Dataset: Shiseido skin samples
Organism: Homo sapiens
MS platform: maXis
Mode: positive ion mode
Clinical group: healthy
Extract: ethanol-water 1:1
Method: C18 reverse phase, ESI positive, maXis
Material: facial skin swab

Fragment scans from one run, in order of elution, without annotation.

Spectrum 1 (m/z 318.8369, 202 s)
ions <- data.frame(mz = c(300.1547, 297.0995, 284.1416, 228.1223, 207.0517, 200.1268, 187.0755, 182.1144, 174.0684, 161.0114, 152.0560, 115.0393, 114.0591, 89.0571),
  rel = c(344, 322, 285, 999, 544, 792, 300, 699, 440, 329, 440, 429, 318, 411))

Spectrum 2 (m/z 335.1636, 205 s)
ions <- data.frame(mz = c(333.0623, 306.1417, 283.1674, 277.1000, 265.1800, 233.0656, 195.1174, 195.1006, 178.1101, 177.1131, 155.1055, 133.0857, 132.0740, 89.0570),
  rel = c(621, 99, 108, 126, 98, 137, 150, 101, 97, 500, 131, 999, 116, 280))

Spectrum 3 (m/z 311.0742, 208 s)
ions <- data.frame(mz = c(302.9744, 294.9137, 290.8979, 287.1331, 246.1059, 245.1004, 243.9338, 215.9571, 157.0813, 156.0749, 156.0082, 152.1184, 124.0483, 108.0468),
  rel = c(585, 505, 386, 761, 420, 999, 880, 483, 466, 443, 517, 414, 397, 636))

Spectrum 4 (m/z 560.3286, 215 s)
ions <- data.frame(mz = c(545.3508, 413.8597, 357.7346, 309.1830, 287.1765, 267.1724, 265.1634, 243.1489, 221.1347, 177.1111, 175.0937, 133.0833, 117.0904, 89.0605),
  rel = c(392, 149, 138, 152, 156, 139, 174, 170, 146, 735, 138, 999, 151, 535))

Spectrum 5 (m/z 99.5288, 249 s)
ions <- data.frame(mz = c(99.5291, 90.5252, 88.0229, 82.0122),
  rel = c(397, 691, 999, 192))

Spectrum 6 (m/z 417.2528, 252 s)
ions <- data.frame(mz = c(353.2174, 311.2086, 290.1968, 257.1689, 221.1330, 209.1241, 191.1242, 190.1196, 184.1208, 147.0973, 133.0865, 103.0948, 103.0734, 89.0585),
  rel = c(143, 129, 119, 120, 134, 163, 166, 112, 112, 321, 168, 167, 999, 137))

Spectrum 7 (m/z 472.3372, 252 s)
ions <- data.frame(mz = c(470.3385, 470.0346, 464.2393, 455.3144, 366.8777, 354.8579, 276.8485, 161.1140, 147.0981, 133.0872, 124.0732, 117.0895, 103.0763, 103.0390),
  rel = c(250, 208, 218, 322, 185, 225, 201, 297, 439, 363, 246, 999, 643, 254))

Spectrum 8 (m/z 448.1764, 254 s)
ions <- data.frame(mz = c(448.1802, 311.0245, 263.1397, 251.0026, 221.1347, 217.1590, 214.9840, 205.1403, 186.9897, 177.1120, 147.1005, 133.0879, 117.0906, 103.0751),
  rel = c(999, 178, 143, 191, 163, 165, 165, 130, 149, 143, 193, 382, 209, 590))

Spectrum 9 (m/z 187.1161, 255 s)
ions <- data.frame(mz = c(187.1188, 186.1386),
  rel = c(999, 22))

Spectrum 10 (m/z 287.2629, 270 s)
ions <- data.frame(mz = c(270.2422, 227.2180, 226.2148),
  rel = c(122, 175, 999))

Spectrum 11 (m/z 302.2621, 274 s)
ions <- data.frame(mz = c(285.2190, 284.2586, 267.2456, 266.2455, 264.2269, 249.2190, 227.2168, 226.2132, 226.1709, 183.1740, 157.0771, 123.1161, 113.0582, 89.0867),
  rel = c(211, 237, 258, 999, 193, 211, 411, 554, 297, 242, 239, 232, 242, 203))

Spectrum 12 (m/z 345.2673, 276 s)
ions <- data.frame(mz = c(343.2941, 299.2679, 241.2338, 240.2300, 227.2180, 226.2147),
  rel = c(73, 24, 167, 559, 97, 999))

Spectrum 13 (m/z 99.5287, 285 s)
ions <- data.frame(mz = c(97.0223),
  rel = c(999))

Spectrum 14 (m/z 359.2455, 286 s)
ions <- data.frame(mz = c(297.2527, 287.2720, 227.2190, 226.2153, 133.0937, 116.0890, 116.0693, 115.0857),
  rel = c(51, 45, 160, 999, 22, 20, 44, 107))

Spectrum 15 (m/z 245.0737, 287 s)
ions <- data.frame(mz = c(227.0349, 226.1177, 217.0715, 124.0859, 89.0234),
  rel = c(490, 217, 660, 886, 999))

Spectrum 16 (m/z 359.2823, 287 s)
ions <- data.frame(mz = c(297.2532, 287.2699, 227.2172, 226.2150, 115.0858),
  rel = c(30, 29, 166, 999, 57))

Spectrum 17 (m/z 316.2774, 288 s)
ions <- data.frame(mz = c(299.2742, 298.2712, 281.2660, 280.2616, 279.2511, 278.2461, 263.2340, 262.2505, 260.2374, 251.2546, 250.2518, 214.2155, 197.1904, 97.0992),
  rel = c(38, 206, 150, 999, 31, 87, 28, 56, 40, 25, 176, 26, 57, 30))

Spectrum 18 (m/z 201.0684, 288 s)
ions <- data.frame(mz = c(201.0698, 173.0218, 161.1054),
  rel = c(999, 90, 104))

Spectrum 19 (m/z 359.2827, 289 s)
ions <- data.frame(mz = c(287.2690, 241.2298, 240.2267, 228.2245, 227.2165, 226.2149, 115.0854),
  rel = c(23, 20, 41, 35, 157, 999, 57))

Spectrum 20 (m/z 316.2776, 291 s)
ions <- data.frame(mz = c(316.2816, 299.2771, 298.2709, 281.2628, 280.2610, 260.2360, 254.0644, 251.2431, 250.2496, 197.1803, 157.0671, 147.0990, 89.0600, 81.0737),
  rel = c(340, 96, 150, 95, 999, 164, 78, 80, 203, 70, 70, 65, 80, 81))

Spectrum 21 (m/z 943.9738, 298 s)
ions <- data.frame(mz = c(922.7955, 791.0715, 789.3021, 781.0719, 717.1953, 644.3686, 633.2774, 524.3728, 512.2867, 499.2215, 442.4818, 312.1276, 191.1251, 117.0888),
  rel = c(600, 572, 641, 551, 793, 558, 758, 565, 524, 558, 675, 620, 503, 999))

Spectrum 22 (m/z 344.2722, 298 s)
ions <- data.frame(mz = c(344.2759, 315.1370, 295.9830, 285.2027, 279.0457, 263.1495, 241.2249, 240.2290, 227.2218, 226.2163, 202.9608, 146.1012, 133.0870, 86.0447),
  rel = c(999, 62, 63, 117, 66, 86, 97, 295, 197, 170, 69, 65, 102, 56))

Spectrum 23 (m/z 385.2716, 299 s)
ions <- data.frame(mz = c(375.6742, 371.2122, 368.8678, 368.2529, 359.1263, 336.8878, 288.2696, 287.2670, 270.2400, 227.2206, 226.2157, 206.0925, 127.0477, 100.0385),
  rel = c(56, 45, 49, 119, 42, 57, 89, 999, 106, 127, 690, 41, 40, 57))

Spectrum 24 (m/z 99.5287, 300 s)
ions <- data.frame(mz = c(88.0220),
  rel = c(999))

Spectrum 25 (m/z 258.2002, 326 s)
ions <- data.frame(mz = c(240.1950, 184.1755, 183.1733, 165.1616, 109.1008, 95.0852, 85.1005, 76.0392),
  rel = c(32, 63, 654, 20, 55, 72, 25, 999))

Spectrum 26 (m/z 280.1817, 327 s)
ions <- data.frame(mz = c(273.1128, 269.9166, 262.9571, 254.8682, 252.2710, 251.2491, 251.0810, 248.0209, 243.9056, 232.9140, 202.9481),
  rel = c(546, 661, 615, 645, 622, 676, 200, 607, 753, 999, 945))

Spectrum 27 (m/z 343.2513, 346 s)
ions <- data.frame(mz = c(317.1935, 269.2304, 268.2261, 241.2310, 240.2307, 226.2145, 212.2086, 211.2061, 133.0608, 115.0475),
  rel = c(22, 106, 999, 21, 146, 39, 54, 185, 95, 26))

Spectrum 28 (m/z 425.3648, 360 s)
ions <- data.frame(mz = c(425.3702, 353.8331, 333.2487, 324.3186, 323.3124, 322.3093, 259.2067, 203.0956, 103.0782, 89.0573),
  rel = c(259, 24, 21, 21, 229, 999, 23, 21, 21, 25))

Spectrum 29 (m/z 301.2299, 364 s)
ions <- data.frame(mz = c(284.2304, 283.2254, 227.1983, 210.1911, 209.1918, 191.1798, 161.0634, 135.1144, 111.0781, 109.0997, 98.1065, 97.0656, 95.0849, 93.0700),
  rel = c(259, 999, 206, 383, 970, 802, 153, 484, 158, 237, 143, 320, 276, 124))

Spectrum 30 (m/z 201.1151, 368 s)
ions <- data.frame(mz = c(185.0830, 183.1705, 182.0135, 170.0121, 168.0139, 167.0813, 137.1292, 113.9890),
  rel = c(223, 290, 379, 297, 742, 327, 297, 999))

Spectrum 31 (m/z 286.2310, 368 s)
ions <- data.frame(mz = c(286.2351, 268.2287, 212.2103, 211.2041, 137.1326, 123.1169, 109.1018, 99.1182, 97.1022, 95.0844, 85.1002, 81.0672, 77.0416, 76.0392),
  rel = c(719, 43, 83, 665, 36, 57, 56, 25, 32, 133, 33, 25, 44, 999))

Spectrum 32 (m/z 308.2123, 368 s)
ions <- data.frame(mz = c(306.1563, 301.8993, 300.8989, 290.8964, 289.1653, 283.0856, 271.1550, 259.0070, 254.8793, 251.0837, 147.0986),
  rel = c(431, 663, 526, 663, 198, 629, 439, 620, 999, 577, 689))

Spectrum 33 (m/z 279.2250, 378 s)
ions <- data.frame(mz = c(261.2194, 244.2103, 219.2088, 167.1077, 163.1076, 153.0899, 151.1454, 149.0941, 149.0182, 135.0768, 121.0998, 107.0848, 93.0684, 85.0687),
  rel = c(925, 284, 795, 687, 332, 435, 271, 597, 269, 370, 479, 490, 999, 345))

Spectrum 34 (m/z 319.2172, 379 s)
ions <- data.frame(mz = c(312.9180, 309.0343, 303.2163, 301.2129, 301.1450, 299.8975, 294.2015, 274.1360, 269.9200, 213.0819, 209.0770, 196.9089, 106.0356, 95.0859),
  rel = c(199, 173, 165, 999, 245, 418, 197, 147, 206, 165, 262, 208, 184, 204))

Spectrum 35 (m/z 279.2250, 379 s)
ions <- data.frame(mz = c(243.2125, 233.0645, 231.0853, 219.2082, 207.0510, 199.9669, 191.1391, 173.1322, 163.1138, 149.0204, 135.1126, 135.0818, 131.0874, 95.0864),
  rel = c(999, 599, 559, 945, 566, 772, 679, 746, 613, 925, 706, 832, 580, 573))

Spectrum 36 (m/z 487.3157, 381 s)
ions <- data.frame(mz = c(485.7711, 485.3438, 473.2296, 407.3377, 359.8642, 338.1901, 331.3993, 309.1922, 262.9188, 256.1360, 255.0702, 226.2183, 189.0753, 145.0844),
  rel = c(787, 999, 770, 792, 686, 542, 563, 531, 526, 616, 521, 542, 553, 553))

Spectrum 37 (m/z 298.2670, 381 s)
ions <- data.frame(mz = c(298.2701, 288.8928, 283.1807, 281.2367, 261.2185, 260.8453, 238.1086, 183.1757, 183.1373, 165.9537, 159.0191, 151.1280, 137.1220, 108.0897),
  rel = c(999, 99, 138, 48, 97, 50, 99, 88, 93, 87, 56, 95, 47, 100))

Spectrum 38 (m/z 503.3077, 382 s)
ions <- data.frame(mz = c(481.2555, 478.7627, 396.8743, 360.1863, 359.6806, 359.1812, 351.2032, 316.1528, 309.2357, 303.1484, 284.1261, 241.2189, 221.1358, 133.0880),
  rel = c(587, 205, 233, 345, 305, 999, 570, 189, 185, 187, 262, 229, 203, 597))

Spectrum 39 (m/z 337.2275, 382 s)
ions <- data.frame(mz = c(335.1833, 327.0032, 323.9024, 312.2534, 290.1566, 279.2213, 277.3044, 255.8755, 247.8427, 245.0682, 216.1073, 191.1420, 98.0209, 97.0630),
  rel = c(999, 266, 491, 599, 666, 541, 316, 566, 816, 475, 607, 607, 649, 916))

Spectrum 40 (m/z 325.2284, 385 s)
ions <- data.frame(mz = c(323.2100, 322.7240, 303.1937, 280.0801, 246.0570, 233.0677, 227.1600, 207.0508, 195.1711, 184.0796, 183.0769, 145.0137, 129.0887, 126.1171),
  rel = c(226, 243, 203, 224, 240, 224, 201, 434, 224, 194, 999, 177, 224, 231))

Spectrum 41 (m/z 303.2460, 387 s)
ions <- data.frame(mz = c(285.2445, 234.0764, 233.0781, 211.2072, 193.1941, 173.1310, 162.0691, 161.0615, 139.0485, 133.1005, 131.0839, 99.0810, 95.0921, 85.1055),
  rel = c(557, 184, 210, 445, 266, 296, 202, 999, 327, 286, 245, 248, 181, 304))

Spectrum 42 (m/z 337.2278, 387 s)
ions <- data.frame(mz = c(330.3375, 308.1914, 273.1819, 265.0728, 251.0838),
  rel = c(899, 579, 999, 759, 659))

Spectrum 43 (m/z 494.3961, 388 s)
ions <- data.frame(mz = c(494.3976, 486.3341, 477.3808, 458.8106, 327.1940, 232.1278, 225.9235, 221.0963, 196.1262, 195.1235, 177.1105, 167.0790, 133.0836, 117.0910),
  rel = c(62, 98, 118, 65, 77, 57, 56, 73, 68, 999, 110, 55, 96, 71))

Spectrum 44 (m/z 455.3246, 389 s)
ions <- data.frame(mz = c(455.3284, 453.2885, 439.1127, 438.9092, 344.7107, 322.2207, 303.1805, 283.1702, 254.8842, 245.1375, 245.0600, 239.1508, 177.1142, 169.1920),
  rel = c(379, 999, 280, 196, 181, 179, 373, 238, 185, 183, 210, 320, 181, 216))

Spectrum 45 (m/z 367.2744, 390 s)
ions <- data.frame(mz = c(367.2788, 365.2325, 350.2763, 325.2739, 323.3214, 315.1567, 312.6827, 309.1672, 277.0909, 252.1067, 233.1751, 185.8997, 101.0583, 89.0629),
  rel = c(999, 331, 152, 154, 205, 141, 267, 200, 171, 136, 161, 209, 177, 262))

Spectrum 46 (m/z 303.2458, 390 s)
ions <- data.frame(mz = c(301.1696, 286.2442, 285.2406, 285.1766, 277.0980, 229.2130, 212.2056, 211.2028, 137.1310, 111.1134, 110.1032, 109.1010, 97.0995, 95.0848),
  rel = c(65, 110, 999, 37, 40, 88, 124, 706, 54, 39, 44, 108, 51, 168))

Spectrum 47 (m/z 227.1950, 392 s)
ions <- data.frame(mz = c(227.1978, 210.1907, 209.1887, 192.1813, 191.1766, 149.1280, 143.1031, 139.1066, 135.1162, 109.0998, 97.0633, 95.0837, 93.0743, 85.1042),
  rel = c(460, 166, 999, 100, 547, 109, 92, 143, 95, 159, 102, 139, 90, 90))

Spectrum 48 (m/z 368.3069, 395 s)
ions <- data.frame(mz = c(368.3116, 352.2770, 350.3019, 325.2023, 322.3066, 314.8872, 311.1562, 263.0785, 254.8695, 241.2206, 234.9347, 149.1350, 112.1091, 89.0583),
  rel = c(999, 104, 96, 86, 263, 111, 152, 86, 132, 141, 112, 162, 98, 165))

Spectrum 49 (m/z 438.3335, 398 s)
ions <- data.frame(mz = c(422.3182, 421.3132, 375.3154, 301.2743, 257.2429, 254.1301, 253.1265, 235.1170, 207.1189, 191.1269, 147.0646, 103.0729, 103.0369, 89.0592),
  rel = c(260, 999, 48, 48, 72, 49, 240, 125, 67, 91, 121, 91, 98, 63))

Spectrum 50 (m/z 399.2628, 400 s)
ions <- data.frame(mz = c(399.2687, 397.2604, 397.2242, 391.1927, 355.2071, 345.0302, 331.2243, 317.2096, 303.3032, 238.0796, 161.0335, 121.0996, 111.1165, 86.9572),
  rel = c(999, 18, 8, 16, 15, 20, 5, 18, 22, 19, 26, 20, 32, 23))

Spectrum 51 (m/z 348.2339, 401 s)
ions <- data.frame(mz = c(329.2641, 329.2017, 312.1953, 311.2516, 311.1898, 293.1758, 238.2283, 237.2212, 230.1324, 224.0503, 223.0466, 219.2137, 137.1294, 121.0993),
  rel = c(266, 951, 375, 364, 871, 356, 246, 360, 749, 240, 999, 396, 237, 531))

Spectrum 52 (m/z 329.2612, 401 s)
ions <- data.frame(mz = c(329.2660, 312.2570, 311.2561, 255.2289, 238.2217, 237.2195, 220.2138, 219.2097, 149.1330, 135.1161, 123.1151, 121.1006, 103.0394, 95.0850),
  rel = c(931, 76, 560, 195, 269, 999, 94, 430, 107, 134, 97, 108, 82, 71))

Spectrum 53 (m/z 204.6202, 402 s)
ions <- data.frame(mz = c(193.1109, 186.0548, 167.0213, 157.9893, 150.0118, 149.0099, 145.9484, 140.1143, 131.0016, 97.0963, 93.0684, 86.1039),
  rel = c(205, 147, 630, 174, 125, 999, 70, 209, 612, 203, 94, 172))

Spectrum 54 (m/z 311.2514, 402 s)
ions <- data.frame(mz = c(309.1983, 309.1337, 277.2464, 255.1200, 252.9091, 244.2246, 238.2130, 234.1234, 219.2057, 215.8998, 210.0816, 205.0129, 199.1760, 165.1245),
  rel = c(725, 769, 601, 999, 345, 849, 548, 265, 911, 760, 946, 663, 637, 539))

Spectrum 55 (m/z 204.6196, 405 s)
ions <- data.frame(mz = c(202.1212, 193.1063, 185.0280, 168.0229, 167.0175, 151.0433, 149.0500, 149.0104, 135.1164, 131.0013, 122.1053, 112.9890, 107.0827, 85.0411),
  rel = c(223, 133, 135, 118, 494, 121, 160, 999, 178, 756, 116, 127, 228, 112))

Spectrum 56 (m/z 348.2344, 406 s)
ions <- data.frame(mz = c(330.2736, 329.2686, 329.1964, 329.1570, 311.2570, 311.1861, 293.1740, 237.2167, 223.0473, 219.2084, 121.0980, 111.0818, 95.0830, 93.0689),
  rel = c(77, 202, 542, 87, 197, 999, 472, 394, 293, 240, 88, 74, 81, 115))

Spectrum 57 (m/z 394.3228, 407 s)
ions <- data.frame(mz = c(392.3090, 376.3167, 350.3327, 349.3265, 348.3246, 348.2892, 240.1576, 237.2246, 222.1879, 208.1689, 158.1176, 121.1010, 112.1102, 95.0836),
  rel = c(43, 41, 65, 335, 999, 48, 41, 89, 50, 45, 63, 58, 322, 163))

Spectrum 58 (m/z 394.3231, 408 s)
ions <- data.frame(mz = c(394.3285, 392.3181, 349.3278, 348.3281, 335.1545, 298.1800, 255.2463, 222.1895, 219.2055, 158.1163, 135.1160, 121.1035, 112.1123, 95.0860),
  rel = c(999, 45, 53, 288, 21, 26, 29, 40, 21, 63, 24, 51, 91, 30))

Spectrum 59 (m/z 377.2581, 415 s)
ions <- data.frame(mz = c(338.1618, 337.1563, 335.9317, 301.6878, 297.1310, 283.1904, 255.1420, 248.1033, 231.0538, 195.1200, 177.1083, 174.0725, 163.0315, 142.9921),
  rel = c(424, 543, 412, 406, 399, 624, 705, 786, 493, 999, 606, 843, 406, 674))

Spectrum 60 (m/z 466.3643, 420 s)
ions <- data.frame(mz = c(464.7889, 450.3544, 449.3487, 445.7908, 340.1980, 308.6747, 287.1898, 281.2462, 257.2372, 256.2355, 255.2305, 225.0537, 219.2194, 202.9950),
  rel = c(37, 94, 270, 27, 31, 27, 28, 52, 27, 219, 999, 25, 26, 30))

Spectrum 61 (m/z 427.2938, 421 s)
ions <- data.frame(mz = c(399.2396, 382.2307, 381.2491, 359.2189, 343.2173, 343.1675, 333.2050, 325.2028, 320.1902, 317.1840, 307.1744, 277.1031, 266.1619, 223.1093),
  rel = c(341, 502, 336, 493, 548, 364, 401, 999, 373, 672, 428, 663, 341, 396))

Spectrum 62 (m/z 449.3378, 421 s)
ions <- data.frame(mz = c(405.2020, 402.1938, 369.2980, 343.9960, 341.2950, 339.1623, 325.2193, 281.8844, 255.2314, 237.0655, 212.0889, 137.1242, 133.0840, 107.0949),
  rel = c(313, 228, 242, 285, 213, 250, 216, 316, 999, 211, 233, 233, 230, 222))

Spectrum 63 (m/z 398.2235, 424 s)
ions <- data.frame(mz = c(396.3475, 350.3385, 338.8857, 315.1428, 296.1249, 268.0949, 267.0864, 266.0800, 252.0641, 240.1011, 239.0936, 233.1169, 224.0672, 149.0226),
  rel = c(145, 116, 91, 98, 281, 271, 150, 217, 157, 908, 95, 135, 145, 999))

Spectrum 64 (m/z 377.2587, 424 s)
ions <- data.frame(mz = c(370.8755, 343.2104, 329.2053, 324.1435, 302.7690, 263.0876, 261.1007, 239.1041, 237.1448, 219.2088, 210.9497, 161.0603, 156.1400),
  rel = c(224, 448, 693, 744, 510, 551, 632, 581, 999, 887, 918, 173, 724))

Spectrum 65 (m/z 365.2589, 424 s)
ions <- data.frame(mz = c(363.3070, 345.2068, 337.2172, 336.8867, 334.3743, 319.0890, 285.0083, 271.1577, 240.1127, 207.0542, 196.0840, 152.0555, 149.1325, 123.1149),
  rel = c(592, 907, 650, 771, 571, 542, 500, 535, 557, 699, 999, 528, 892, 535))

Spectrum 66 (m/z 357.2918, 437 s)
ions <- data.frame(mz = c(355.2642, 339.2877, 337.2074, 335.1695, 283.2567, 266.2567, 265.2510, 247.2399, 223.0483, 149.1326, 148.0539, 139.0481, 132.1045, 97.0652),
  rel = c(497, 422, 365, 354, 257, 251, 999, 367, 177, 226, 211, 217, 181, 185))

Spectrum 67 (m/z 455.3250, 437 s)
ions <- data.frame(mz = c(453.3181, 435.1233, 423.2994, 419.2309, 376.2263, 318.1518, 297.2933, 271.0528, 230.1271, 166.0865, 146.0900, 145.0837, 141.0938, 133.0982),
  rel = c(999, 81, 96, 99, 85, 116, 102, 110, 121, 174, 116, 92, 132, 145))

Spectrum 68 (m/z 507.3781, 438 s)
ions <- data.frame(mz = c(507.3849, 358.2964, 357.2995, 309.2776, 284.2646, 283.2605, 271.2541, 270.2491, 269.2462, 247.2378, 177.1090, 161.1324, 133.0841, 89.0597),
  rel = c(60, 24, 27, 84, 45, 140, 26, 140, 999, 31, 34, 21, 57, 24))

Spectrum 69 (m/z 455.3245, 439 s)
ions <- data.frame(mz = c(453.3099, 439.3474, 436.3760, 435.3741, 417.9453, 350.2132, 337.2042, 321.2071, 307.2616, 291.8951, 234.1176, 215.0966, 177.1129, 133.0998),
  rel = c(999, 492, 666, 476, 487, 364, 507, 415, 656, 523, 461, 528, 507, 559))

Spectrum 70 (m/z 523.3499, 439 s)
ions <- data.frame(mz = c(521.3640, 508.3970, 507.3983, 498.9904, 310.2815, 309.2773, 298.2892, 283.2639, 270.2486, 269.2486, 177.1108, 150.0362, 133.0887, 89.0619),
  rel = c(155, 265, 107, 105, 168, 320, 108, 606, 245, 999, 123, 108, 327, 197))

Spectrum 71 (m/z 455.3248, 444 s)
ions <- data.frame(mz = c(455.3314, 453.2051, 452.9424, 386.2629, 327.2914, 312.2428, 307.1994, 283.2680, 245.2291, 240.1237, 215.1850, 196.0811, 186.9464, 113.0954),
  rel = c(999, 27, 45, 24, 37, 29, 22, 29, 27, 39, 45, 33, 26, 45))

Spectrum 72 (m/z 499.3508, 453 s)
ions <- data.frame(mz = c(497.3426, 453.3026, 447.1718, 442.2129, 356.0656, 341.2234, 311.2854, 309.2720, 285.2697, 277.2520, 260.1155, 245.2218, 133.0865, 103.0820),
  rel = c(999, 224, 231, 287, 265, 209, 324, 212, 231, 365, 306, 335, 429, 306))

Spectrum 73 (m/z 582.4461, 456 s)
ions <- data.frame(mz = c(580.4348, 579.3845, 567.4365, 566.4385, 565.4334, 285.2675, 284.2656, 283.2623, 221.1383),
  rel = c(24, 31, 29, 55, 199, 52, 201, 999, 25))

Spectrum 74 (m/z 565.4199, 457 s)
ions <- data.frame(mz = c(516.7839, 430.3587, 343.2147, 325.3050, 313.1985, 311.2974, 310.2747, 309.2764, 299.2773, 284.2680, 283.3062, 283.2623, 263.1295, 253.0805),
  rel = c(95, 98, 104, 95, 113, 283, 101, 94, 215, 348, 144, 999, 94, 103))

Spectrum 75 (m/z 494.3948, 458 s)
ions <- data.frame(mz = c(494.3905, 479.3891, 478.3849, 477.3795, 457.3203, 284.2622, 283.2612, 265.1374, 112.1146, 89.0603),
  rel = c(87, 22, 60, 207, 29, 189, 999, 32, 21, 20))

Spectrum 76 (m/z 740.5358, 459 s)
ions <- data.frame(mz = c(738.4636, 737.9694, 737.4732, 729.6292, 727.0436, 724.5292, 723.5253, 418.7264, 393.2135, 311.2977, 310.2843, 309.2757, 133.0856, 97.1050),
  rel = c(109, 249, 254, 64, 61, 71, 119, 62, 58, 87, 211, 999, 168, 58))

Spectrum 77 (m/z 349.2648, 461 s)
ions <- data.frame(mz = c(347.7012, 347.2516, 347.1996, 336.2267, 311.2839, 294.8773, 234.9283, 178.9761, 153.9543),
  rel = c(325, 758, 770, 542, 939, 999, 951, 397, 855))

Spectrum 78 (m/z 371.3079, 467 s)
ions <- data.frame(mz = c(309.2732, 296.2638, 295.2640, 265.2454, 238.2170, 237.2222, 220.8605, 219.2113, 212.1626, 193.1176, 156.8904, 117.0904, 99.0801, 97.0988),
  rel = c(51, 165, 999, 44, 52, 69, 62, 182, 55, 40, 51, 267, 61, 51))

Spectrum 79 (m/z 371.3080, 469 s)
ions <- data.frame(mz = c(371.3040, 369.3267, 369.2876, 295.2665, 184.9059, 117.0902, 98.0692),
  rel = c(481, 151, 631, 773, 999, 829, 820))

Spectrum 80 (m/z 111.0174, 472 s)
ions <- data.frame(mz = c(88.9993, 88.0023),
  rel = c(999, 683))

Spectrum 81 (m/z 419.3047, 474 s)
ions <- data.frame(mz = c(419.3087, 353.3143, 255.1527, 233.1902, 226.9522, 80.9472),
  rel = c(999, 65, 66, 63, 97, 134))

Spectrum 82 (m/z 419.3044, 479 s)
ions <- data.frame(mz = c(417.3218, 417.2431, 389.2917, 377.2236, 371.0518, 352.8659, 310.2682, 244.8371, 220.8852, 215.0764, 184.8858, 97.0626),
  rel = c(448, 494, 827, 712, 746, 735, 631, 988, 264, 586, 735, 999))

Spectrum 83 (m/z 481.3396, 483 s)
ions <- data.frame(mz = c(479.3314, 478.5245, 463.3333, 452.8044, 451.7270, 446.2131, 438.1894, 395.3079, 376.2443, 370.7939, 357.1104, 303.2628, 88.0468, 80.9386),
  rel = c(563, 472, 581, 336, 481, 772, 418, 672, 999, 509, 454, 581, 690, 517))

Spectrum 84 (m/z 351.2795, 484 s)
ions <- data.frame(mz = c(351.2842, 349.2558, 349.1789, 331.3123, 316.2791, 309.1908, 288.8569, 226.9483, 214.8761, 188.9953),
  rel = c(999, 9, 392, 37, 22, 38, 35, 23, 37, 32))

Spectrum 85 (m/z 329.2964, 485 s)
ions <- data.frame(mz = c(327.2411, 312.2930, 311.8625, 311.3074, 289.2515, 276.2627, 275.2606, 259.2570, 258.2389, 257.2458, 255.2208, 240.8729, 239.2387, 233.2086),
  rel = c(61, 121, 82, 213, 100, 119, 379, 78, 70, 999, 85, 88, 146, 183))

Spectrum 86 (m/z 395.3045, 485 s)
ions <- data.frame(mz = c(395.3101, 393.7415, 393.2116, 372.3276, 329.2404, 271.8699, 167.9470, 115.9628),
  rel = c(999, 13, 117, 12, 28, 12, 37, 40))

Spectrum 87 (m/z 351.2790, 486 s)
ions <- data.frame(mz = c(349.2516, 349.1788, 333.3124, 331.2981, 324.1224, 313.8641, 287.1997, 245.2257, 202.9565, 187.9891, 139.0505),
  rel = c(209, 999, 132, 185, 190, 143, 177, 301, 211, 222, 201))

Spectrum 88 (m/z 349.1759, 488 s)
ions <- data.frame(mz = c(347.1069, 346.9801, 345.6959, 331.2994, 328.9652, 277.1705),
  rel = c(181, 130, 138, 999, 500, 239))

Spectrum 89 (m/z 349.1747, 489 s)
ions <- data.frame(mz = c(347.1609, 332.3076, 331.3057, 209.0766, 180.9206),
  rel = c(475, 806, 999, 386, 696))

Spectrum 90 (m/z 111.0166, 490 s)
ions <- data.frame(mz = c(100.0086),
  rel = c(999))

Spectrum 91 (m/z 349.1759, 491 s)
ions <- data.frame(mz = c(347.2917, 331.3085, 304.2739, 85.0340),
  rel = c(580, 685, 875, 999))
